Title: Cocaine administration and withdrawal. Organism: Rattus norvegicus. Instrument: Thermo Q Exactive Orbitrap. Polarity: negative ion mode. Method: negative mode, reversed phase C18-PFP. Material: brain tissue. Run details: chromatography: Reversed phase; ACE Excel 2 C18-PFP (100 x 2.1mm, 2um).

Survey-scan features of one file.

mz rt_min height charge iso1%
776.6 5.58 1.1e4 - -
964.3 5.58 1.0e4 - -
670.8 5.58 1.0e4 - -
735.2 5.58 9.3e3 - -
768.9 5.58 8.3e3 - -
703.8 5.58 8.3e3 - -
161.1 5.58 8.1e3 - -
166.1 5.58 7.4e3 - -
662.7 5.58 3.5e4 - -
659.7 5.58 3.4e4 - -
779.2 5.58 3.2e4 - -
650.7 5.58 2.9e4 - -
663.7 5.58 2.7e4 - -
818.3 5.58 2.5e4 - -
687.9 5.58 2.3e4 - -
633.7 5.58 1.9e4 - -
766.7 5.58 1.5e4 - -
757.8 5.58 1.5e4 - -
479.4 5.58 1.5e4 - -
538.7 5.58 1.4e4 - -
960.0 5.58 1.4e4 - -
518.6 5.58 1.3e4 - -
621.6 5.58 1.3e4 - -
909.2 5.58 1.3e4 - -
393.5 5.58 1.3e4 - -
986.8 5.58 1.1e4 - -
360.6 5.58 1.1e4 - -
350.4 5.58 1.1e4 - -
312.4 5.58 1.1e4 - -
524.4 5.58 1.0e4 - -
942.9 5.58 1.0e4 - -
746.9 5.58 9.3e3 - -
726.6 5.58 9.1e3 - -
197.1 5.58 9.0e3 - -
842.6 5.58 8.6e3 - -
431.1 5.58 7.7e3 - -
734.0 5.58 7.5e3 - -
902.9 5.59 3.7e4 - -
649.7 5.59 3.7e4 - -
409.3 5.59 3.6e4 - -
